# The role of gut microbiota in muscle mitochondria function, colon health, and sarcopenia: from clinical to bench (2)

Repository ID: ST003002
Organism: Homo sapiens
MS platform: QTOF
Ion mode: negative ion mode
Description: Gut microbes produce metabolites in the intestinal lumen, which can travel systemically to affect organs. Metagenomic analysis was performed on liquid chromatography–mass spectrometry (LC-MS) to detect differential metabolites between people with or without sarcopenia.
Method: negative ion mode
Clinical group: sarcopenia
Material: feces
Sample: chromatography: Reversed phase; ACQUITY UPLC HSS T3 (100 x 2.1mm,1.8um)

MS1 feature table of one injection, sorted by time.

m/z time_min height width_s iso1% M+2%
431.118 2.08 5.0e2 33 - -
175.062 2.09 4.9e2 3 - -
325.086 2.10 8.3e2 5 - -
349.033 2.10 5.0e2 2 - -
306.064 2.10 3.0e2 3 - -
269.914 2.10 2.8e2 8 - -
266.013 2.10 1.3e3 5 - -
313.056 2.10 9.0e2 3 - -
395.134 2.10 2.8e2 3 - -
229.071 2.11 6.1e2 7 - -
146.966 2.11 4.9e2 10 - -
259.816 2.11 4.7e2 10 - -
273.098 2.11 3.0e2 4 - -
135.046 2.11 3.0e2 2 - -
317.087 2.12 3.7e2 7 - -
386.180 2.12 3.4e2 3 - -
298.092 2.12 3.2e2 3 - -
393.892 2.12 2.7e2 3 - -
222.974 2.13 1.6e3 4 - -
323.053 2.14 7.2e2 3 - -
285.056 2.14 5.7e2 7 - -
350.072 2.14 5.3e2 4 - -
212.056 2.14 4.4e2 2 - -
291.988 2.14 4.2e2 12 - -
365.145 2.14 3.8e2 4 - -
165.913 2.14 3.4e2 10 - -
257.066 2.14 3.1e2 5 - -
241.071 2.15 1.1e3 5 - -
512.125 2.15 6.8e2 27 - -
269.067 2.15 6.5e2 6 - -
285.970 2.15 5.6e2 6 - -
347.098 2.15 1.0e3 3 - -
554.139 2.15 4.5e2 3 - -
413.109 2.15 3.7e2 13 - -
170.884 2.15 3.2e2 11 - -
117.056 2.16 1.1e3 3 - -
122.894 2.16 9.3e2 12 - -
565.174 2.16 3.7e2 14 - -
313.940 2.16 3.5e2 3 - -
59.015 2.16 3.3e2 28 - -
225.929 2.16 3.2e2 9 - -
314.125 2.17 7.2e2 4 - -
311.077 2.17 4.2e2 4 - -
433.133 2.18 7.0e2 10 - -
211.083 2.18 6.5e2 2 - -
215.050 2.18 4.3e2 5 - -
192.066 2.18 3.8e2 3 - -
341.088 2.18 3.7e2 6 - -
199.061 2.18 3.3e2 5 - -
496.129 2.19 1.2e3 9 34 -
277.093 2.19 1.2e3 3 - -
229.155 2.19 9.2e2 4 - -
491.139 2.19 6.0e2 29 - -
393.119 2.19 4.5e2 5 - -
328.087 2.19 3.1e2 4 - -
203.056 2.20 9.4e2 7 - -
493.154 2.20 8.1e2 5 - -
340.089 2.20 4.8e2 3 - -
259.081 2.20 4.2e2 3 - -
313.068 2.20 4.1e2 3 - -
365.131 2.20 3.4e2 2 - -
189.857 2.20 3.2e2 10 - -
469.110 2.20 6.9e2 15 - -
175.098 2.20 5.8e2 3 - -
269.113 2.20 4.8e2 4 - -
251.056 2.20 3.8e2 8 - -
285.107 2.20 3.5e2 5 - -
128.036 2.20 3.3e2 3 - -
498.143 2.20 2.8e2 8 - -
197.014 2.21 4.4e2 2 - -
391.122 2.21 3.1e2 2 - -
317.033 2.21 3.1e2 3 - -
594.172 2.21 2.9e2 5 - -
450.130 2.22 3.2e2 7 - -
194.130 2.23 8.8e2 3 - -
115.041 2.23 5.4e2 10 - -
186.023 2.24 9.7e2 5 - -
407.058 2.24 5.1e2 5 - -
185.082 2.24 3.9e2 2 - -
143.071 2.24 3.2e2 2 - -
187.061 2.25 7.2e2 5 - -
424.107 2.25 4.9e2 8 - -
270.098 2.25 9.7e2 5 - -
333.118 2.25 7.3e2 3 - -
211.048 2.25 6.1e2 2 - -
233.102 2.25 5.7e2 5 - -
325.995 2.25 2.9e2 3 - -
297.108 2.26 1.3e3 3 - -
132.046 2.26 8.8e2 3 - -
360.104 2.26 6.8e2 2 - -
365.098 2.26 4.8e2 9 - -
411.083 2.26 4.1e2 2 - -
117.035 2.27 1.6e3 4 - -
135.046 2.27 1.0e3 3 - -
251.031 2.27 9.8e2 4 - -
176.035 2.27 7.4e2 4 - -
121.029 2.27 5.1e2 19 - -
204.030 2.27 3.6e2 3 - -
384.934 2.27 3.0e2 6 - -
222.041 2.28 1.2e3 3 - -
